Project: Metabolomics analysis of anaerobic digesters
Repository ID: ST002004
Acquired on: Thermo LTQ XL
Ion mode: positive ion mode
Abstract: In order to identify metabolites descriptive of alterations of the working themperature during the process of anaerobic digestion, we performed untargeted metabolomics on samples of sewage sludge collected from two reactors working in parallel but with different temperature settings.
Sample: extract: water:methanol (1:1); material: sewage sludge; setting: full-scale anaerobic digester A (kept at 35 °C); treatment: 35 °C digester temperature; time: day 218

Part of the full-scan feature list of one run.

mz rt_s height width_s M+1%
325.072 1060 1.6e4 9 -
286.121 1060 1.2e4 8 -
207.159 1060 9.9e3 12 -
223.005 1060 8.6e3 7 -
524.306 1060 8.6e3 12 -
163.132 1060 8.6e3 9 -
261.130 1060 7.8e3 12 -
77.071 1061 1.6e4 9 -
158.986 1061 1.4e4 20 -
164.140 1061 1.1e4 12 -
326.066 1062 1.5e4 23 -
288.117 1062 1.0e4 66 -
120.966 1063 5.4e4 29 -
192.141 1063 4.8e4 89 -
611.354 1064 8.0e3 6 -
98.975 1065 2.0e4 6 -
112.896 1066 2.6e4 23 -
503.376 1066 8.7e3 18 -
165.109 1067 1.8e5 28 -
98.975 1067 1.6e4 7 -
164.140 1067 1.0e4 18 -
298.994 1067 1.0e4 16 -
306.263 1068 1.1e4 26 -
118.086 1069 1.6e4 10 -
223.005 1069 8.1e3 24 -
508.331 1070 1.1e4 12 -
80.993 1070 1.1e4 46 -
240.015 1070 7.9e3 8 -
287.116 1071 9.1e4 105 -
124.094 1071 2.8e4 25 -
77.071 1071 1.2e4 14 -
277.477 1071 9.1e3 17 -
112.895 1072 2.1e4 14 -
286.106 1072 1.5e4 28 -
256.939 1072 1.3e4 32 -
61.047 1072 1.3e4 13 -
199.001 1072 7.9e3 24 -
117.113 1073 1.4e4 14 -
60.057 1073 1.1e4 13 -
246.206 1074 2.9e4 141 -
305.157 1074 9.7e3 13 -
168.122 1074 1.4e4 20 -
124.086 1074 8.2e3 14 -
241.528 1074 7.9e3 12 -
164.107 1075 6.6e4 10 -
325.072 1076 1.2e4 20 -
114.091 1077 1.1e4 8 -
459.350 1077 1.0e4 16 -
193.142 1077 8.1e3 6 -
256.953 1079 8.2e3 9 -
217.104 1079 8.1e3 25 -
165.109 1080 2.1e5 8 6
153.090 1081 9.7e3 44 -
273.167 1081 8.6e3 11 -
202.019 1081 7.9e3 26 -
81.987 1082 3.2e4 4 -
114.091 1082 1.3e4 29 -
191.022 1082 8.0e3 7 -
218.996 1083 1.9e4 47 -
124.086 1083 9.5e3 9 -
114.892 1083 8.6e3 11 -
98.975 1083 1.6e4 14 -
105.042 1083 1.5e4 15 -
81.987 1086 3.8e4 4 -
117.113 1086 1.5e4 9 -
87.091 1086 1.1e4 7 -
165.109 1087 1.9e5 9 -
114.091 1087 1.8e4 10 -
164.095 1088 8.5e3 10 -
112.895 1089 2.0e4 13 -
104.992 1089 1.5e4 26 -
181.028 1090 3.6e5 9 -
164.121 1090 1.1e4 26 -
165.115 1090 1.1e4 77 -
164.118 1091 1.5e4 13 -
96.921 1091 1.3e4 16 -
120.966 1091 5.6e4 49 -
146.094 1091 1.1e4 8 -
256.939 1091 7.8e3 6 -
61.047 1092 1.0e4 47 -
164.079 1092 7.7e3 8 -
81.987 1093 2.7e4 7 -
358.368 1093 9.9e3 20 -
165.109 1096 1.8e5 4 8
124.095 1096 1.1e4 6 -
199.001 1096 8.5e3 19 -
181.028 1097 3.4e5 5 -
118.086 1097 2.2e4 10 -
112.895 1097 2.0e4 23 -
590.425 1097 7.8e3 9 -
130.158 1098 9.8e4 239 8
164.115 1099 2.7e4 20 -
150.094 1099 1.2e4 20 -
109.075 1099 7.9e3 13 -
326.067 1100 1.7e4 11 -
524.305 1100 1.3e4 17 -
155.154 1100 1.0e4 47 -
164.106 1100 5.7e4 6 -
164.140 1100 1.3e4 25 -
302.305 1100 9.8e3 34 -
139.988 1100 9.6e3 8 -
165.109 1102 2.0e5 11 -
287.116 1102 1.1e5 45 -
81.988 1102 5.6e4 11 -
101.071 1102 5.5e4 51 -
77.071 1102 2.9e4 5 -
158.984 1102 1.9e4 7 -
286.106 1102 1.6e4 17 -
98.975 1102 1.6e4 12 -
167.963 1102 1.5e4 5 -
107.055 1102 1.4e4 4 -
213.934 1102 1.4e4 14 -
158.001 1102 1.3e4 5 -
146.099 1102 1.2e4 53 -
480.280 1102 1.2e4 11 -
194.711 1102 1.2e4 40 -
202.027 1102 1.1e4 9 -
124.087 1102 1.1e4 17 -
459.350 1102 1.0e4 8 -
420.279 1102 8.6e3 27 -
181.028 1103 3.8e5 16 -
286.119 1103 3.3e4 8 -
306.263 1103 9.8e3 42 -
146.093 1105 3.2e4 8 -
246.206 1105 3.1e4 48 -
325.072 1105 1.8e4 17 -
220.021 1105 1.0e4 24 -
262.981 1105 9.4e3 20 -
199.180 1105 8.1e3 11 -
144.982 1106 1.6e4 8 -
124.095 1106 1.4e4 11 -
163.132 1107 7.8e3 17 -
112.896 1108 1.5e4 6 -
243.287 1108 1.1e4 97 -
87.091 1108 1.0e4 50 -
96.921 1108 1.2e4 13 -
131.162 1108 7.7e3 10 -
140.001 1109 3.7e5 13 -
83.060 1109 1.3e4 16 -
464.306 1109 8.3e3 11 -
611.354 1111 1.1e4 47 -
207.159 1112 1.1e4 27 -
256.939 1113 1.1e4 23 -
167.963 1113 8.7e3 8 -
463.304 1114 1.9e4 8 -
325.072 1114 1.7e4 13 -
98.975 1115 1.6e4 18 -
316.001 1115 1.3e4 33 -
391.283 1115 1.3e4 25 -
223.005 1115 8.6e3 12 -
158.996 1116 1.4e5 30 -
164.103 1116 2.4e4 13 -
96.921 1116 1.6e4 12 -
88.075 1117 7.2e4 40 -
288.117 1117 1.5e4 25 -
256.951 1117 9.8e3 15 -
140.001 1117 3.9e5 19 -
268.097 1117 2.4e4 4 -
112.895 1117 1.5e4 5 -
330.336 1117 8.3e3 10 -
286.108 1118 1.8e4 9 -
146.093 1119 2.6e4 6 -
274.274 1119 1.0e4 33 -
165.050 1119 8.4e3 6 -
181.028 1120 3.1e5 4 -
200.026 1120 2.4e4 19 -
286.122 1120 1.3e4 15 -
65.019 1120 1.0e4 22 -
166.116 1120 9.1e3 13 -
398.002 1120 8.3e3 15 -
406.202 1121 7.9e3 17 -
590.425 1122 1.0e4 22 -
64.015 1123 3.6e5 6 -
261.131 1123 7.9e3 17 -
105.042 1124 2.3e4 20 -
546.399 1124 1.7e4 15 -
155.154 1124 1.0e4 38 -
223.005 1124 9.9e3 7 -
139.991 1124 7.9e3 14 -
219.036 1125 8.1e3 26 -
325.072 1125 1.7e4 21 -
74.096 1126 1.2e5 208 -
59.061 1126 2.4e4 5 -
184.045 1126 1.3e4 37 -
200.028 1126 1.1e4 17 -
109.076 1126 7.9e3 12 -
524.305 1127 9.2e3 13 -
464.306 1127 7.9e3 12 -
181.028 1128 3.5e5 8 -
568.332 1128 8.4e3 8 -
77.071 1129 1.8e4 19 -
98.975 1129 1.2e4 9 -
105.042 1129 1.1e4 10 -
358.367 1130 1.1e4 27 -
200.042 1130 8.8e3 7 -
163.968 1132 2.3e4 15 -
267.171 1132 7.8e3 43 -
112.895 1133 2.0e4 18 -
268.097 1133 1.7e4 14 -
158.985 1133 1.3e4 30 -
164.112 1134 1.1e5 4 -
200.025 1134 2.5e4 5 -
178.125 1134 2.0e4 38 -
124.086 1134 9.7e3 14 -
158.983 1135 1.1e4 13 -
325.072 1137 1.8e4 18 -
98.975 1137 1.7e4 9 -
289.112 1137 8.6e3 41 -
286.122 1138 9.8e3 4 -
420.279 1138 8.0e3 17 -
164.106 1139 4.8e4 11 -
112.895 1140 2.3e4 30 -
141.005 1140 9.4e3 33 -
64.015 1141 3.6e5 5 -
192.141 1141 4.9e4 66 -
207.159 1142 7.9e3 4 -
287.116 1143 1.0e5 19 -
195.122 1143 1.0e4 13 -
411.321 1143 8.2e3 13 -
60.045 1143 1.2e4 5 -
286.120 1144 1.4e4 4 -
81.987 1145 3.6e4 25 -
268.097 1145 1.7e4 20 -
98.975 1145 1.6e4 10 -
200.018 1145 1.3e4 5 -
140.001 1146 3.3e5 15 -
88.075 1146 7.7e4 83 -
104.992 1146 1.4e4 15 -
200.027 1146 1.2e4 14 -
256.951 1146 8.4e3 17 -
219.017 1147 1.5e5 51 -
120.966 1147 4.5e4 57 -
146.093 1147 2.8e4 14 -
104.992 1147 2.5e4 7 -
96.922 1147 2.4e4 5 -
105.042 1147 2.0e4 12 -
82.970 1147 1.9e4 23 -
151.096 1147 1.4e4 12 -
503.376 1147 1.3e4 34 -
66.150 1147 1.3e4 21 -
414.953 1147 1.2e4 9 -
524.306 1147 1.1e4 15 -
459.351 1147 9.8e3 15 -
277.104 1147 9.3e3 13 -
590.424 1147 8.8e3 24 -
611.354 1147 8.7e3 20 -
153.090 1147 8.5e3 30 -
326.065 1148 1.9e4 13 -
199.180 1148 1.1e4 40 -
60.057 1148 1.0e4 30 -
158.996 1149 8.7e4 13 -
330.336 1149 8.8e3 22 -
124.087 1150 1.2e4 13 -
165.115 1150 1.1e4 26 -
305.156 1150 9.3e3 12 -
109.076 1150 8.7e3 15 -
164.114 1151 3.9e4 4 -
168.122 1151 9.8e3 22 -
158.986 1151 8.9e3 9 -
251.185 1151 8.5e3 7 -
164.140 1152 1.5e4 26 -
131.162 1152 1.0e4 7 -
202.028 1152 7.8e3 12 -
197.955 1152 7.8e3 5 -
165.109 1154 2.2e5 13 -
306.263 1155 1.3e4 33 -
277.478 1155 7.9e3 9 -
167.110 1156 8.5e3 36 -
198.950 1157 1.1e4 34 -
114.892 1158 1.2e4 14 -
105.042 1158 1.2e4 38 -
158.012 1159 7.0e4 69 -
164.106 1160 4.7e4 4 -
325.072 1160 1.4e4 11 -
166.114 1160 1.1e4 26 -
207.159 1160 1.0e4 18 -
64.015 1160 3.8e5 8 -
140.001 1160 3.3e5 17 -
114.091 1163 1.7e4 12 -
64.015 1164 3.8e5 6 -
286.119 1164 3.2e4 5 -
200.026 1164 1.9e4 4 -
146.094 1164 1.8e4 7 -
193.143 1164 1.0e4 9 -
146.980 1165 1.4e4 37 -
200.018 1165 1.1e4 16 -
326.065 1165 1.0e4 28 -
117.113 1165 1.0e4 9 -
181.028 1167 3.1e5 28 -
98.975 1167 1.4e4 5 -
118.086 1168 2.1e4 4 -
183.047 1168 1.6e4 82 -
398.002 1168 1.1e4 5 -
611.354 1168 1.1e4 6 -
167.963 1168 1.0e4 11 -
309.099 1168 8.7e3 15 -
325.072 1169 1.4e4 13 -
165.965 1170 1.2e4 68 -
237.978 1170 1.1e4 13 -
168.122 1171 9.7e3 13 -
140.001 1172 3.6e5 4 -
158.996 1172 1.3e5 21 -
98.975 1172 1.3e4 7 -
151.096 1172 1.2e4 35 -
81.987 1173 3.5e4 19 -
199.180 1173 1.0e4 10 -
109.076 1173 8.5e3 22 -
261.130 1173 8.5e3 21 -
508.331 1173 7.8e3 12 -
287.116 1174 1.2e5 33 8
286.108 1174 2.1e4 10 -
268.097 1174 2.0e4 7 28
384.081 1174 1.8e4 5 -
200.020 1174 1.7e4 5 -
267.171 1174 8.6e3 17 -
321.130 1174 8.0e3 8 -
77.071 1175 1.5e4 10 -
96.921 1175 1.3e4 38 -
141.005 1175 8.8e3 23 -
153.090 1175 8.3e3 10 -
325.072 1176 1.6e4 6 -
158.986 1178 8.4e3 16 -
164.121 1178 1.2e4 7 -
98.975 1179 1.3e4 12 -
146.099 1179 1.0e4 10 -
165.109 1181 2.4e5 22 -
164.098 1181 9.7e3 13 -
330.336 1182 8.8e3 22 -
200.027 1183 1.0e4 6 -
81.987 1184 4.5e4 14 -
325.073 1184 1.3e4 9 -
158.986 1184 9.7e3 4 -
309.098 1184 7.9e3 24 -
165.109 1185 2.2e5 5 -
164.104 1186 2.5e4 15 -
420.279 1187 8.0e3 30 -
268.097 1187 2.4e4 6 -
286.120 1187 1.8e4 20 -
164.079 1187 1.4e4 24 -
164.140 1187 1.3e4 29 -
325.072 1188 1.9e4 13 -
167.110 1188 1.1e4 58 -
200.018 1189 8.8e3 14 -
222.151 1189 8.5e3 6 -
181.028 1190 2.8e5 22 -
117.113 1190 1.3e4 49 -
524.305 1190 1.1e4 24 -
114.892 1190 1.0e4 35 -
123.090 1190 7.9e3 9 -
326.067 1191 1.4e4 20 -
146.094 1191 1.2e4 10 -
325.068 1191 1.1e4 8 -
184.045 1191 1.1e4 19 -
243.287 1191 1.0e4 23 -
87.091 1191 8.1e3 22 -
104.992 1192 1.6e4 28 -
98.975 1192 1.4e4 10 -
289.113 1192 1.0e4 18 -
590.425 1192 9.1e3 13 -
140.001 1193 2.7e5 7 5
287.116 1193 1.3e5 51 -
268.103 1193 1.4e4 73 -
237.978 1193 1.2e4 18 -
378.321 1193 1.1e4 40 -
124.086 1193 1.0e4 10 -
269.100 1193 9.2e3 8 -
81.044 1193 8.9e3 23 -
399.999 1193 8.6e3 9 -
146.093 1194 2.7e4 9 -
105.042 1194 2.0e4 6 -
158.985 1194 9.5e3 13 -
217.049 1194 8.9e3 20 -
59.061 1195 1.7e4 5 -
104.107 1195 1.1e4 47 -
118.086 1196 3.0e4 71 -
213.934 1196 9.4e3 28 -
165.109 1197 2.4e5 13 -
139.990 1197 8.4e3 29 -
206.992 1198 7.7e3 7 -
382.028 1199 7.8e3 6 -
364.091 1200 2.2e4 99 -
114.091 1200 2.1e4 40 -
139.990 1200 9.2e3 4 -
64.015 1201 3.5e5 4 -
325.072 1204 1.3e4 9 -
330.336 1204 8.4e3 19 -
261.130 1204 7.8e3 17 -
64.015 1204 3.5e5 5 -
112.895 1204 2.4e4 67 -
131.162 1205 7.8e3 12 -
286.118 1206 3.0e4 4 -
59.059 1206 2.5e4 13 -
200.027 1206 1.2e4 14 -
164.113 1207 4.5e4 10 -
268.097 1207 2.3e4 7 -
59.059 1207 2.2e4 4 -
286.107 1207 1.9e4 11 -
104.992 1208 1.1e4 22 -
164.102 1209 2.4e4 24 -
114.091 1209 1.7e4 16 -
